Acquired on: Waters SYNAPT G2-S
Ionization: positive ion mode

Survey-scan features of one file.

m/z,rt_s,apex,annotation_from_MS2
158.900,352,8.9e2,
84.927,356,1.2e3,
89.905,375,1.5e3,
213.027,376,1.3e3,
208.863,376,7.1e2,
117.889,382,8.2e2,
130.916,387,2.1e3,
215.042,393,7.9e3,
190.860,406,1.6e3,
72.909,406,1.0e3,
639.909,410,7.2e2,
137.934,416,1.6e3,
653.578,416,9.6e2,
100.918,418,6.8e2,
96.924,419,4.0e3,
195.836,423,1.4e3,
98.923,423,1.3e3,
112.913,424,2.1e3,
520.133,424,9.1e2,
831.105,428,1.4e3,
811.600,428,1.2e3,
974.319,428,1.1e3,
705.032,428,7.3e2,
974.113,429,1.4e3,
712.235,429,1.1e3,
215.085,429,1.1e3,
812.097,429,2.2e3,
830.937,429,1.6e3,
808.930,429,8.9e2,
774.408,430,1.9e3,
830.772,430,1.7e3,
797.586,430,8.4e2,
996.522,430,7.7e2,
112.935,431,2.0e3,
844.016,431,1.2e3,
96.943,432,3.8e3,
190.898,434,1.4e3,
844.296,434,9.2e2,
182.157,435,7.7e3,
755.479,435,1.9e3,
130.942,435,1.9e3,
844.304,435,1.8e3,
844.155,435,1.6e3,
844.446,435,1.1e3,
738.765,436,1.9e3,
739.017,439,1.6e3,
738.889,440,1.8e3,
98.943,442,1.2e3,
663.256,443,1.9e3,
97.951,443,1.3e3,
843.285,444,1.1e3,
279.041,445,2.4e3,
273.116,448,5.5e3,
239.044,448,2.4e3,
841.173,452,1.4e4,
893.933,452,1.1e4,
794.550,452,9.3e3,
752.836,452,7.4e3,
841.330,456,1.3e4,
794.480,456,5.9e3,
793.700,456,5.1e3,
751.083,456,2.7e3,
841.447,458,1.5e4,
953.439,458,1.4e4,
953.374,458,1.2e4,
794.921,458,8.3e3,
1021.542,458,8.1e3,
752.926,458,7.9e3,
894.163,458,7.9e3,
753.032,458,7.5e3,
752.976,458,6.1e3,
752.188,458,5.7e3,
793.643,458,5.5e3,
953.778,458,5.5e3,
1100.044,458,5.1e3,
794.534,458,5.1e3,
752.820,461,5.8e3,
752.712,461,4.9e3,
839.995,461,2.5e3,
753.080,463,3.9e3,
893.169,463,2.7e3,
186.221,473,4.6e4,C12H28N+
840.623,473,3.9e3,
790.837,476,3.1e3,
822.861,478,2.9e3,
870.549,486,3.3e3,
896.445,504,3.9e3,
905.107,504,3.5e3,
841.566,509,4.6e3,
893.848,517,5.9e3,
953.440,517,5.0e3,
841.451,520,7.2e3,
893.973,522,5.2e3,
794.811,524,6.2e3,
794.699,524,5.5e3,
841.624,524,5.4e3,
841.513,524,4.3e3,
1021.328,524,3.1e3,
894.103,527,5.6e3,
794.866,527,3.1e3,
1099.962,530,4.3e3,
840.445,530,3.0e3,
893.656,535,4.7e3,
893.786,539,5.7e3,
893.034,539,3.5e3,
893.910,543,4.7e3,
794.756,545,7.2e3,
841.387,548,8.0e3,
1021.541,548,4.5e3,
794.645,548,4.3e3,
840.327,548,4.0e3,
953.239,552,4.5e3,
893.969,555,5.5e3,
953.371,555,4.3e3,
794.869,558,4.2e3,
894.347,558,3.3e3,
894.036,563,5.2e3,
1021.396,565,5.3e3,
841.502,565,4.8e3,
953.772,565,4.1e3,
794.590,567,5.5e3,
842.446,567,2.5e3,
953.571,569,4.1e3,
1100.044,573,4.3e3,
894.164,575,4.0e3,
953.702,575,3.2e3,
953.638,585,3.8e3,
893.728,592,3.0e3,
98.984,628,1.2e3,
332.331,646,1.2e4,
402.357,646,2.5e3,
941.952,648,1.3e3,
115.964,654,1.4e3,
341.305,659,2.2e3,
326.377,659,2.1e3,
337.105,660,4.7e3,
353.078,660,8.9e2,
149.060,661,1.6e3,
124.965,663,1.3e3,
823.313,668,4.3e3,
354.409,668,1.4e3,
839.288,669,4.3e3,
824.311,669,1.5e3,
846.387,669,1.2e3,
818.361,671,1.3e3,
360.362,673,4.0e3,
430.389,675,2.0e3,
565.312,677,1.4e3,
526.313,677,1.3e3,
327.078,688,4.7e3,
99.969,688,7.4e2,
243.884,692,1.2e3,
823.317,692,7.8e2,
583.324,694,1.3e3,
388.393,695,1.1e3,
551.502,695,7.8e2,
267.172,697,7.4e2,
98.984,698,1.8e3,
235.169,700,2.5e3,
161.096,700,1.4e3,
155.047,700,8.2e2,
211.110,700,8.2e2,
249.184,702,1.5e3,
275.110,702,8.3e2,
133.064,702,7.4e2,
893.544,705,1.4e3,
936.562,705,8.6e2,
283.079,705,8.5e2,
457.291,707,9.6e2,
561.229,707,6.7e2,
163.075,709,1.6e3,
105.070,709,1.1e3,
365.136,711,8.2e3,
381.109,711,2.1e3,
105.034,711,1.5e3,
355.224,711,1.3e3,
325.212,713,2.2e3,
848.515,713,1.8e3,
804.486,713,1.5e3,
892.537,713,1.2e3,
395.206,715,3.7e3,
505.183,715,3.4e3,
512.285,715,3.3e3,
489.209,715,3.3e3,
458.470,715,1.5e3,
484.253,715,1.2e3,
760.466,715,9.5e2,
335.125,718,1.7e4,
399.250,718,1.1e4,
351.099,718,7.6e3,
149.023,718,7.1e3,
421.232,718,2.6e3,
299.162,718,2.5e3,
437.206,718,1.3e3,
313.145,718,7.8e2,
415.066,718,7.2e2,
91.054,720,1.1e3,
205.086,720,9.2e2,
313.235,720,7.5e2,
368.424,722,2.7e3,
630.615,726,8.2e2,
301.141,729,3.6e3,
702.504,729,7.7e2,
273.185,731,1.2e3,
746.526,735,9.3e2,
953.658,737,1.1e3,
702.496,737,1.0e3,
620.159,739,4.1e3,
575.101,739,4.0e3,
592.127,739,1.8e3,
658.473,739,1.6e3,
614.447,743,2.0e3,
570.420,745,1.7e3,
526.394,745,1.3e3,
715.533,745,1.2e3,
722.505,745,8.6e2,
766.531,745,7.9e2,
867.593,745,6.9e2,
227.201,747,2.5e3,
955.670,747,1.4e3,
675.457,747,1.1e3,
228.232,749,1.2e3,
590.423,751,9.6e2,
546.400,751,8.0e2,
801.614,751,6.7e2,
117.070,753,8.7e2,
787.543,753,8.3e2,
634.450,753,7.2e2,
841.557,758,1.0e3,
785.554,758,7.9e2,
483.368,758,7.4e2,
735.523,758,6.7e2,
687.495,760,8.5e2,
682.548,760,7.6e2,
313.214,760,7.3e2,
811.558,760,7.3e2,
659.484,762,1.3e3,
799.564,762,1.3e3,
939.676,762,1.1e3,
831.570,762,7.6e2,
805.563,762,7.3e2,
884.669,762,7.1e2,
309.203,764,2.0e3,
441.297,764,1.2e3,
959.708,764,9.8e2,
813.558,764,7.9e2,
111.092,767,2.9e3,
153.114,767,2.9e3,
113.964,767,2.3e3,
110.072,767,2.2e3,
122.071,767,2.1e3,
155.129,767,1.8e3,
138.103,767,1.6e3,
124.964,767,1.5e3,
619.534,767,1.3e3,
973.667,767,1.2e3,
942.713,767,9.1e2,
90.507,767,8.7e2,
357.241,767,8.0e2,
811.617,767,7.6e2,
979.661,767,7.6e2,
78.999,767,7.2e2,
140.118,767,7.0e2,
955.656,769,2.4e3,
941.693,769,2.2e3,
789.584,769,1.7e3,
297.240,769,1.6e3,
660.545,769,9.5e2,
663.457,769,9.2e2,
883.584,769,8.6e2,
665.511,769,8.0e2,
785.524,769,7.6e2,
701.470,769,6.7e2,
640.586,772,2.8e3,
953.665,772,2.0e3,
775.551,772,1.8e3,
912.653,772,8.1e2,
341.266,772,8.1e2,
733.541,772,7.1e2,
468.387,772,6.8e2,
755.542,772,6.7e2,
98.962,774,7.7e3,
957.664,774,1.4e3,
251.047,774,1.4e3,
631.470,774,1.1e3,
837.674,774,1.0e3,
676.515,774,9.7e2,
332.331,774,8.3e2,
803.605,774,8.3e2,
928.639,774,6.9e2,
326.215,774,6.8e2,
788.548,774,6.8e2,
831.580,776,1.4e3,
721.563,776,7.4e2,
100.957,778,3.1e3,
869.592,778,1.5e3,
790.585,778,1.1e3,
776.567,778,8.6e2,
802.588,778,7.6e2,
771.519,778,7.6e2,
929.667,778,7.0e2,
858.592,778,6.9e2,
279.093,781,4.0e3,C18H15OP [M+H]+
143.959,781,1.0e3,
180.125,781,1.0e3,
931.664,781,9.4e2,
453.785,781,8.3e2,
763.544,781,7.2e2,
141.984,783,2.2e3,
363.310,783,1.3e3,
840.639,783,1.1e3,
407.336,783,9.6e2,
775.581,783,9.3e2,
774.596,783,8.7e2,
740.615,783,7.1e2,
124.087,785,2.4e3,
733.530,785,1.6e3,
150.103,785,1.3e3,
816.601,785,1.0e3,
563.466,785,9.4e2,
660.500,785,9.1e2,
911.652,785,9.1e2,
958.702,785,9.0e2,
642.533,785,8.3e2,
843.587,785,8.3e2,
885.641,785,7.3e2,
644.535,785,7.2e2,
139.988,787,4.9e3,
522.597,787,3.6e3,
112.087,787,2.4e3,
151.098,787,2.4e3,
163.098,787,1.5e3,
99.969,787,1.4e3,
126.103,787,1.3e3,
774.532,787,1.3e3,
507.366,787,1.3e3,
957.651,787,1.2e3,
605.605,787,1.1e3,
769.557,787,1.1e3,
775.566,787,1.1e3,
797.592,787,1.1e3,
177.113,787,1.0e3,
829.573,787,9.3e2,
693.545,787,9.2e2,
703.469,787,9.1e2,
759.582,787,8.7e2,
843.629,787,8.6e2,
675.538,787,8.1e2,
771.612,787,7.8e2,
734.526,789,1.4e3,
675.514,789,1.4e3,
771.570,789,1.2e3,
803.559,789,1.2e3,
791.577,789,1.1e3,
954.672,789,1.1e3,
825.586,789,1.0e3,
802.562,789,9.6e2,
721.570,789,9.4e2,
644.594,789,9.0e2,
837.579,789,7.8e2,
103.956,789,7.6e2,
970.637,789,7.2e2,
817.546,789,6.9e2,
694.542,789,6.8e2,
269.099,791,4.1e4,2;4-Diethyl-thioxanthen-9-one; C17H16OS [M+H]+
668.618,791,2.3e3,
241.068,791,1.5e3,
981.697,791,1.1e3,
771.577,791,1.1e3,
675.504,791,1.1e3,
817.607,791,8.7e2,
179.129,791,8.4e2,
815.699,795,3.7e3,SM 42:1;O2; C47H95N2O6P [M+H]+
638.607,795,2.9e3,
604.602,795,2.7e3,
149.082,795,1.5e3,
867.606,795,1.4e3,
137.082,795,1.3e3,
192.124,795,1.1e3,
972.661,795,1.1e3,
637.478,795,1.0e3,
811.624,795,9.5e2,
176.093,795,8.9e2,
967.701,795,8.9e2,
791.595,795,8.8e2,
664.456,795,8.7e2,
995.663,795,8.7e2,
161.083,795,8.0e2,
134.071,795,7.5e2,
983.676,795,7.4e2,
774.546,795,7.4e2,
204.125,795,7.3e2,
736.531,795,7.1e2,
789.579,797,1.7e3,
165.114,797,1.4e3,
178.109,797,1.0e3,
759.561,797,1.0e3,
757.499,797,9.1e2,
839.598,797,8.9e2,
957.639,797,8.9e2,
